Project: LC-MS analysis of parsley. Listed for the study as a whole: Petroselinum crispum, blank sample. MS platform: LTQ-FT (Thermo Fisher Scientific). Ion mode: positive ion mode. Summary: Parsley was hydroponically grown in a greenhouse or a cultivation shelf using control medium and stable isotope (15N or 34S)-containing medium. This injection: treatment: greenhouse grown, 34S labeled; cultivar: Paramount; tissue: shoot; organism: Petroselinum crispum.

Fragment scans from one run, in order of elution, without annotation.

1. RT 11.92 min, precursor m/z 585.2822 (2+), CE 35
MAJOR, over 20%: m/z 259.6770 315.3007 316.1711 325.1012 347.0990 378.3939 390.4409 396.3674 407.0443 438.9693 440.1805 488.1082 497.7479 568.1468

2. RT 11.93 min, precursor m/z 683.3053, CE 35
MAJOR, over 20%: m/z 341.0464 385.1191 421.1751 428.9026 499.2045 545.3712 554.5636 665.0048

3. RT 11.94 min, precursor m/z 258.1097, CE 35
MAJOR, over 20%: m/z 103.9819

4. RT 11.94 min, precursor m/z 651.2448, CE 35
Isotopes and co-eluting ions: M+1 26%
MAJOR, over 20%: m/z 309.2062 323.2448 325.1339 405.2130 455.3016 462.9226 505.2520 553.3305 605.0921

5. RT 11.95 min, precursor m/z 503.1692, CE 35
MAJOR, over 20%: m/z 147.1369 313.1738 367.4368 405.1039 484.9412
MODERATE, 5 to 20%: m/z 353.1785 370.1644 383.9115 459.3057

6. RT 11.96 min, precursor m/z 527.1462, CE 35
MAJOR, over 20%: m/z 365.0806 381.0463 407.0248 509.2672 510.1177
MODERATE, 5 to 20%: m/z 185.2084 347.0837 382.2031 437.1976 467.0446 491.3343 508.3154
MINOR, up to 5%: m/z 219.1402

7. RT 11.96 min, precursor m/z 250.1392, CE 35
MAJOR, over 20%: m/z 164.9743 180.0665 204.0676 232.0700
MODERATE, 5 to 20%: m/z 136.9219

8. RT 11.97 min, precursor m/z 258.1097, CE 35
MAJOR, over 20%: m/z 103.9645

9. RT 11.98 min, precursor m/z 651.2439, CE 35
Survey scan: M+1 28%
MAJOR, over 20%: m/z 271.0937 309.0097 413.4488 504.1282 505.3190 513.3541 553.2939
MODERATE, 5 to 20%: m/z 288.8684 400.2194 445.0920 475.4728

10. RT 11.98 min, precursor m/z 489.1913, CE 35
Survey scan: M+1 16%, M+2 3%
MAJOR, over 20%: m/z 148.0172
MODERATE, 5 to 20%: m/z 344.0841

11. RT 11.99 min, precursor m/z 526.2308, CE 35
MAJOR, over 20%: m/z 347.2335 381.1232 437.2272 467.3076 508.1545 509.2291
MODERATE, 5 to 20%: m/z 271.0357 312.3195 315.9689 365.3902 398.6537 406.0765 407.1499
MINOR, up to 5%: m/z 328.8911

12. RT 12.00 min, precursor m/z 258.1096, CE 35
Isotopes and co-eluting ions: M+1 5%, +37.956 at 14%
MAJOR, over 20%: m/z 103.9645

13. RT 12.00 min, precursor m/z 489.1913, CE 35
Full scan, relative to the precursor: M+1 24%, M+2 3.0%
MAJOR, over 20%: m/z 147.9843

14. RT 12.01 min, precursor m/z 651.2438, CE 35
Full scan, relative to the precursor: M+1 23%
MAJOR, over 20%: m/z 339.2039 489.4271 504.9015 515.4694 553.0831 632.7278
MODERATE, 5 to 20%: m/z 241.0173 271.2015 306.7955 405.2068 406.8876 411.1487 479.2579 503.0761

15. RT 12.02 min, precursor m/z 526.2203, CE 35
MAJOR, over 20%: m/z 361.9639 365.1059 378.7944 381.0945 392.2634 407.2020 467.0240 507.9379 509.1000
MODERATE, 5 to 20%: m/z 203.0169 347.1097 379.9396 426.0714 436.8916

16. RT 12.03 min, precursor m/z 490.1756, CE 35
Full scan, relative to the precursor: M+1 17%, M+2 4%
MAJOR, over 20%: m/z 147.9793

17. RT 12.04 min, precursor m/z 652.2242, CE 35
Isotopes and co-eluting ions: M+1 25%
MAJOR, over 20%: m/z 324.9713 343.1301 486.5325 504.8593
MODERATE, 5 to 20%: m/z 288.9929 324.1555 471.7503 634.2540
MINOR, up to 5%: m/z 489.5504

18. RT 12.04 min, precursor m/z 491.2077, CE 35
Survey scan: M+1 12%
MAJOR, over 20%: m/z 147.0336 148.0899 148.9970
MODERATE, 5 to 20%: m/z 474.3377

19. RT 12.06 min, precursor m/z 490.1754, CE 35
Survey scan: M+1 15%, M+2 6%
MAJOR, over 20%: m/z 147.9105

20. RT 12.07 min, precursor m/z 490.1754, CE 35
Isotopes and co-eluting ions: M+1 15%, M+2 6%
MAJOR, over 20%: m/z 148.0121
MODERATE, 5 to 20%: m/z 183.0504

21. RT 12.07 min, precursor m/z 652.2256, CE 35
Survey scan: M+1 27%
MAJOR, over 20%: m/z 288.8987 325.0273 342.9859
MODERATE, 5 to 20%: m/z 271.0830 288.2875 306.7107 310.1481 324.2678 472.1694 504.5366 634.1368
MINOR, up to 5%: m/z 553.9755

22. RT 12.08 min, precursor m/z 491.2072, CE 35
MAJOR, over 20%: m/z 148.1348 148.9279
MODERATE, 5 to 20%: m/z 232.1230 376.4320 402.2472 419.0955 474.4324

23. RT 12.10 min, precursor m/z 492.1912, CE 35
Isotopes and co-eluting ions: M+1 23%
MAJOR, over 20%: m/z 147.9332
MODERATE, 5 to 20%: m/z 183.0075

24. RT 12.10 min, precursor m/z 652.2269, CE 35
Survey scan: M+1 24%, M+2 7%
MAJOR, over 20%: m/z 288.9424 324.3737 325.0563 343.0135 486.6920
MODERATE, 5 to 20%: m/z 288.0597 307.1286 471.9695 634.0939

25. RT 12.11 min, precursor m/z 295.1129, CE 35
MAJOR, over 20%: m/z 147.9654 277.1981
MODERATE, 5 to 20%: m/z 235.0121 259.2934
MINOR, up to 5%: m/z 141.8177 144.0187 241.0198 249.0027

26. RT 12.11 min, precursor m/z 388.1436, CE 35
MAJOR, over 20%: m/z 147.9773 370.0269
MODERATE, 5 to 20%: m/z 130.1436 206.0520 226.1485 265.0744 265.8802 280.2149 286.1332 297.1469 324.9705 327.3107 340.2542 346.3789

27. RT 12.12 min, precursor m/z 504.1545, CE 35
MAJOR, over 20%: m/z 147.9958

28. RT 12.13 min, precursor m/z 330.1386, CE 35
MAJOR, over 20%: m/z 119.9527 147.9805 239.0978 311.9889
MODERATE, 5 to 20%: m/z 110.1514 130.1037 156.1768 175.1532 210.0736 223.1115 269.2233 284.2347 312.9909 316.2388

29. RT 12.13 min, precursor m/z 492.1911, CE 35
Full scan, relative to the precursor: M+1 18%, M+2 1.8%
MAJOR, over 20%: m/z 148.1015 149.1114
MODERATE, 5 to 20%: m/z 312.8132 345.8446
MINOR, up to 5%: m/z 182.9795

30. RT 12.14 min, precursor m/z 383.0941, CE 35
MAJOR, over 20%: m/z 133.9402 202.9813 221.1110 248.7883 293.0704 321.1191 323.2545 363.9813 365.1645
MODERATE, 5 to 20%: m/z 151.0643 167.2082 214.1088 320.3890 329.2679

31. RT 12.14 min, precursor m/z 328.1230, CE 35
MAJOR, over 20%: m/z 148.0159 310.3280
MODERATE, 5 to 20%: m/z 129.9587 134.0220 183.1384 202.9366 223.1463 250.1136 251.8839 268.3246 269.1519 283.1393 313.0296 318.8570

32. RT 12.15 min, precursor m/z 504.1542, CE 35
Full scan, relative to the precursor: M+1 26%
MAJOR, over 20%: m/z 147.9522

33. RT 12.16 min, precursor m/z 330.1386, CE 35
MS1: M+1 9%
MAJOR, over 20%: m/z 120.0295 148.0171 312.2233
MODERATE, 5 to 20%: m/z 129.9683 156.0023 238.9861
MINOR, up to 5%: m/z 210.0581

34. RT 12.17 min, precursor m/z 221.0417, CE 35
MAJOR, over 20%: m/z 203.0753
MODERATE, 5 to 20%: m/z 91.9581 130.0406 131.1102 186.0257 201.8907 204.0810
MINOR, up to 5%: m/z 121.8669

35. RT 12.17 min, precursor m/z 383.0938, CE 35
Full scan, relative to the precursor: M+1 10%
MAJOR, over 20%: m/z 203.0479 220.8992 292.1269 321.1635 364.1065 365.2150
MODERATE, 5 to 20%: m/z 134.0082 219.1113 243.1771 251.0222 290.9854 293.1543 346.9296 354.7762

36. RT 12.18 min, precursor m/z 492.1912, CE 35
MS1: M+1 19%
MAJOR, over 20%: m/z 147.8972 149.0511
MODERATE, 5 to 20%: m/z 183.0504 183.9908 345.1651

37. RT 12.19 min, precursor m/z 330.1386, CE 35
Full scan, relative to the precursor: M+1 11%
MAJOR, over 20%: m/z 148.0244 311.9668
MODERATE, 5 to 20%: m/z 119.9852 129.9136 239.0161
MINOR, up to 5%: m/z 156.1655 175.0685

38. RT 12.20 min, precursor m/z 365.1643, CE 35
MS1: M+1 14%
MAJOR, over 20%: m/z 245.0703 274.2019 305.1011 347.1985
MODERATE, 5 to 20%: m/z 183.0086 203.0604 275.0219 283.9880
MINOR, up to 5%: m/z 194.0721 337.4023

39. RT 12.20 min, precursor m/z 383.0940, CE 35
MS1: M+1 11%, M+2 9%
MAJOR, over 20%: m/z 133.9477 159.0624 203.1189 221.2583 291.3525 292.0925 299.1128 353.0277 365.0832
MODERATE, 5 to 20%: m/z 147.9468 201.0625 293.0923 322.9827 364.1378

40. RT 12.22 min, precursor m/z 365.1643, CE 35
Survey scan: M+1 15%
MAJOR, over 20%: m/z 274.1608 305.1542
MODERATE, 5 to 20%: m/z 182.8595 194.1582 202.9955 275.1532 347.2586

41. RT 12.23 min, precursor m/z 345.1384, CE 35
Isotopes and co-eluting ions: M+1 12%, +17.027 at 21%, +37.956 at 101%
MAJOR, over 20%: m/z 182.9616
MODERATE, 5 to 20%: m/z 147.0368 165.0026

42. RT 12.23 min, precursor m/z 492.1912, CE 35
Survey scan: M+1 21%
MAJOR, over 20%: m/z 147.8667 149.0278 182.8911
MODERATE, 5 to 20%: m/z 149.9650 343.9849 345.8581
MINOR, up to 5%: m/z 297.9331

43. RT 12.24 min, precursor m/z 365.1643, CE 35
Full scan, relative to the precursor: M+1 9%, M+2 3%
MAJOR, over 20%: m/z 183.0491 274.1306 305.1158
MODERATE, 5 to 20%: m/z 164.8055 275.1981 347.1853
MINOR, up to 5%: m/z 147.0542 203.2498

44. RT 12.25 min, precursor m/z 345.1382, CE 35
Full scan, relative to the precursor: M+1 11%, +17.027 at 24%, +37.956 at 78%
MAJOR, over 20%: m/z 182.9933
MODERATE, 5 to 20%: m/z 146.9500 165.0505

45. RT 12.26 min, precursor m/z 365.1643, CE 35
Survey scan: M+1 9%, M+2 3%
MAJOR, over 20%: m/z 204.0896 274.8287
MODERATE, 5 to 20%: m/z 204.9684 268.1174 275.8570 285.0259 303.9813 320.3244 348.3811
MINOR, up to 5%: m/z 174.0642 314.9823 356.9576

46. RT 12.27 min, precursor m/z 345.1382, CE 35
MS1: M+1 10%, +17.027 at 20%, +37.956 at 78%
MAJOR, over 20%: m/z 182.9640
MODERATE, 5 to 20%: m/z 147.0125 164.9507

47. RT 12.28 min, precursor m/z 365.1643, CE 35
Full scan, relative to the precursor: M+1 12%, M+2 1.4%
MAJOR, over 20%: m/z 204.1081 275.2067 348.1725
MODERATE, 5 to 20%: m/z 205.1178 247.0867 305.2211 306.0171 320.1286
MINOR, up to 5%: m/z 128.9805 281.3076

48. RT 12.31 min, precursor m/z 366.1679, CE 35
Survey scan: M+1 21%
MAJOR, over 20%: m/z 204.0217 274.8250
MODERATE, 5 to 20%: m/z 165.9577 174.0147 304.0750 312.1291 338.3199 348.0262
MINOR, up to 5%: m/z 306.1578

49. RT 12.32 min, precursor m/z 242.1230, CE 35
MAJOR, over 20%: m/z 97.0357 97.9492 130.0986 146.0209 154.9656 183.0329 198.1102 200.1565 206.1845 224.0671 225.1238
MODERATE, 5 to 20%: m/z 121.1179 171.0037 195.7716

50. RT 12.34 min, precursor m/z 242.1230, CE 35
MAJOR, over 20%: m/z 79.8745

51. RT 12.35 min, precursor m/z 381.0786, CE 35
MAJOR, over 20%: m/z 201.0309 218.8899 283.3147 290.1969 311.1235 344.7532
MODERATE, 5 to 20%: m/z 178.1740 191.1608 261.0227 289.1519 305.9829 321.1895 336.2247 363.2831

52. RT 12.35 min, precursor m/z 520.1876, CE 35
MAJOR, over 20%: m/z 148.0168 182.9455 325.0015
MODERATE, 5 to 20%: m/z 298.6761 324.3009 329.8487 339.4091 340.0889 342.8416 486.9890 504.4233
MINOR, up to 5%: m/z 164.9753 485.9609

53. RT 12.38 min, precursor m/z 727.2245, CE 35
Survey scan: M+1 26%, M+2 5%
MAJOR, over 20%: m/z 524.4449 544.2276 553.5231 709.0944

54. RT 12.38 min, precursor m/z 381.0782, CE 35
MAJOR, over 20%: m/z 200.8551 219.0482 289.9826 321.1925
MODERATE, 5 to 20%: m/z 173.0885 185.0722 258.2020 290.7885 308.8167 338.2529 351.1721
MINOR, up to 5%: m/z 285.2229

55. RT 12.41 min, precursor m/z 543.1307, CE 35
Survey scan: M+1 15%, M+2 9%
MAJOR, over 20%: m/z 381.1023
MODERATE, 5 to 20%: m/z 363.1168

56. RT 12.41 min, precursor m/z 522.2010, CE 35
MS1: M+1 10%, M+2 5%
MAJOR, over 20%: m/z 177.8772 252.1284 324.3099 325.0058 340.0091 450.7661 486.9771 504.6519
MODERATE, 5 to 20%: m/z 449.9116

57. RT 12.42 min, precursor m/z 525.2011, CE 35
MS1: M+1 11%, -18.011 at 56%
MAJOR, over 20%: m/z 272.1659 362.2279 362.9228 444.2577
MODERATE, 5 to 20%: m/z 421.2693 507.5583

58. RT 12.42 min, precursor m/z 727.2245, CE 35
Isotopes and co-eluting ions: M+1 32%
MAJOR, over 20%: m/z 255.1780 369.1954 375.3059 383.1057 385.1025 544.9717 563.2383 564.3442 565.1894 606.5541

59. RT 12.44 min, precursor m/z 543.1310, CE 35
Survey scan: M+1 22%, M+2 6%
MAJOR, over 20%: m/z 381.1227
MODERATE, 5 to 20%: m/z 363.1223

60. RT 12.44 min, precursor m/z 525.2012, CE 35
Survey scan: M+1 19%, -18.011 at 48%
MAJOR, over 20%: m/z 362.3073 363.2409 363.8835 443.8058
MODERATE, 5 to 20%: m/z 354.0724 405.4476 516.1871

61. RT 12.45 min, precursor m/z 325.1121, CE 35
MAJOR, over 20%: m/z 268.1620 269.1159
MODERATE, 5 to 20%: m/z 162.8808 288.9685

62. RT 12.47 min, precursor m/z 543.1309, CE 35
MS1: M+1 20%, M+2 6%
MAJOR, over 20%: m/z 381.0615
MODERATE, 5 to 20%: m/z 363.0746

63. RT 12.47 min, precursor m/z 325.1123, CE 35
MAJOR, over 20%: m/z 162.8754 268.1492 269.1671 288.9398
MODERATE, 5 to 20%: m/z 126.9533 144.9188 270.9512 288.2814 307.0503

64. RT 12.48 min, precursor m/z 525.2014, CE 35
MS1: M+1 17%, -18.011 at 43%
MAJOR, over 20%: m/z 354.1744 363.1938 444.5023
MODERATE, 5 to 20%: m/z 273.1014 353.1255 508.1525

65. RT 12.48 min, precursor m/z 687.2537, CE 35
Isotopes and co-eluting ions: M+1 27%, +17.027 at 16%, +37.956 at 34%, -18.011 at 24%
MAJOR, over 20%: m/z 516.0763 525.1451
MODERATE, 5 to 20%: m/z 425.2481 489.5048 668.8674

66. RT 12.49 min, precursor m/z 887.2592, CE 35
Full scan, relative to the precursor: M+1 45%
MAJOR, over 20%: m/z 545.0793

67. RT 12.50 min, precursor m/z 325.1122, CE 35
MAJOR, over 20%: m/z 144.8825 162.9479 268.1306 269.2444 270.9319 288.2052 288.9059
MODERATE, 5 to 20%: m/z 96.9981 126.9926 252.8488 258.8443 307.0024

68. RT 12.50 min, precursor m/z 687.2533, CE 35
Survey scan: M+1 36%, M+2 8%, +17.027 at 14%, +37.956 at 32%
MAJOR, over 20%: m/z 516.2090 525.1469
MODERATE, 5 to 20%: m/z 509.3377 526.0571
MINOR, up to 5%: m/z 351.0784 363.0914

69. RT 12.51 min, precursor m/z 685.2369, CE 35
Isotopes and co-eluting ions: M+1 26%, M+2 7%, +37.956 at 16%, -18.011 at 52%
MAJOR, over 20%: m/z 487.7428 648.7951

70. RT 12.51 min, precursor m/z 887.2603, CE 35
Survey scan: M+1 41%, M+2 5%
MAJOR, over 20%: m/z 725.5539

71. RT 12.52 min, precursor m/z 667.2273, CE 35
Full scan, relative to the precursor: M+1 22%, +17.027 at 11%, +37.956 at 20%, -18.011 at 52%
MAJOR, over 20%: m/z 322.6185 324.9275 504.8672

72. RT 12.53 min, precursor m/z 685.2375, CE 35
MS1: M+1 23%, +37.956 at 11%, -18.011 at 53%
MAJOR, over 20%: m/z 326.1712 343.2321 429.0450 429.7421 493.2057 505.1363 522.0490 539.2546 666.5020 667.4216 668.0593

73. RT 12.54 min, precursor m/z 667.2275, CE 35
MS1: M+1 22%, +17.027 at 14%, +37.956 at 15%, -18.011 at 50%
MAJOR, over 20%: m/z 398.2880 486.5344 647.2558

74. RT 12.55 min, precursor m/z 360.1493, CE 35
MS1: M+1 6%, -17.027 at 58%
MAJOR, over 20%: m/z 269.2689 324.8001 330.9073
MODERATE, 5 to 20%: m/z 213.1781 271.0878 282.1819 289.0992 340.3610

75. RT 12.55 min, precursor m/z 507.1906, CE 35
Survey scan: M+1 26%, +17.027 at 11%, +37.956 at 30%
MAJOR, over 20%: m/z 182.8864 344.7662
MODERATE, 5 to 20%: m/z 147.0430 164.9325 381.1923 403.4537
MINOR, up to 5%: m/z 297.7672

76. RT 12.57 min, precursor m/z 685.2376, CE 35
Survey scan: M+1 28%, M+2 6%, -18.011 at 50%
MAJOR, over 20%: m/z 326.0918 428.7416 545.5065 579.2521 667.4698 669.2051

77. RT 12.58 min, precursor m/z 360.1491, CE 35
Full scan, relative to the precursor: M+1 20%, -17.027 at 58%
MAJOR, over 20%: m/z 302.0428 324.9163
MODERATE, 5 to 20%: m/z 162.8869 180.0905 252.2640 259.3005 301.1287 314.6653

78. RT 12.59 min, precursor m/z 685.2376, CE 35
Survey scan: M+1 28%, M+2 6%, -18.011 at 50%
MAJOR, over 20%: m/z 417.4554 546.6343

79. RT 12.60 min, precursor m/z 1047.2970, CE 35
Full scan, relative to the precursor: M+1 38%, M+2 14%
MAJOR, over 20%: m/z 885.3719

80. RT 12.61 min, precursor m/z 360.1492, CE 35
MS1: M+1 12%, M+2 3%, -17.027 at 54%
MAJOR, over 20%: m/z 324.8889 341.2954
MODERATE, 5 to 20%: m/z 163.1398 271.1508 304.1890 313.6733 323.2798 342.3141

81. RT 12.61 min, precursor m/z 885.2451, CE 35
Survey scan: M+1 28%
MAJOR, over 20%: m/z 723.3654

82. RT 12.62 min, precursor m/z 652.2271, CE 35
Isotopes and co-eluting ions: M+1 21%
MAJOR, over 20%: m/z 289.0955 310.1619 324.7573 489.3922 490.0975
MODERATE, 5 to 20%: m/z 253.2243 258.0147 271.1973 324.1426 325.3710 341.8654 343.1314 370.7663 450.7477

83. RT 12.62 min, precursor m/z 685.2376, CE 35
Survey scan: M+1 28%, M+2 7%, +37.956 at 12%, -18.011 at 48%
MAJOR, over 20%: m/z 343.0408

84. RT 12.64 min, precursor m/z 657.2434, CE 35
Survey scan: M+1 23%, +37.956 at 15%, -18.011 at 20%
MAJOR, over 20%: m/z 315.0657 473.9304 474.7542 494.9565
MODERATE, 5 to 20%: m/z 355.0021 521.4058 537.3416 620.5886

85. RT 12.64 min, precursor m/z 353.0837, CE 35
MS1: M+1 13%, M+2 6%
MAJOR, over 20%: m/z 114.9066 185.1772 202.8087 209.1007 239.2772 260.8835 263.1082 280.9189 335.1088 336.0592 336.9283

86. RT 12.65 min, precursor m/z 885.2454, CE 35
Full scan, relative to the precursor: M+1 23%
MAJOR, over 20%: m/z 543.0403 603.1636

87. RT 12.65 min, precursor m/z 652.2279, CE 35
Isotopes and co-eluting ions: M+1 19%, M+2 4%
MAJOR, over 20%: m/z 310.1210 324.9151 489.9191
MODERATE, 5 to 20%: m/z 289.0458 343.1110 486.8530
MINOR, up to 5%: m/z 397.2122

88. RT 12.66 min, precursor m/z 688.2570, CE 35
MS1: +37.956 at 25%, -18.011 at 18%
MAJOR, over 20%: m/z 435.0463 436.1465 516.1378
MODERATE, 5 to 20%: m/z 354.2703 355.2574 516.7588 527.1271
MINOR, up to 5%: m/z 345.9742 439.7670 494.9592

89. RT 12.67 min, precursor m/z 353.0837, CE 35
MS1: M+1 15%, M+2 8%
MAJOR, over 20%: m/z 115.1191 189.9908 265.0880 325.0467 335.1114
MODERATE, 5 to 20%: m/z 172.1373 240.7943

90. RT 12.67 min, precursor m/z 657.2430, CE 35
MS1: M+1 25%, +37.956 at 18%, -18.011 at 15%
MAJOR, over 20%: m/z 315.0729 494.8606
MODERATE, 5 to 20%: m/z 337.1818 477.0101 484.7043 558.9384 594.4274 638.9446
MINOR, up to 5%: m/z 475.0776

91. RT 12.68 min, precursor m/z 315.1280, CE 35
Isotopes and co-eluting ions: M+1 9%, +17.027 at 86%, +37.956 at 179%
MAJOR, over 20%: m/z 273.2162 296.3481 297.1228
MODERATE, 5 to 20%: m/z 165.0380 169.1154 177.2157 189.1180 196.1436 269.1941 271.0333 300.3415
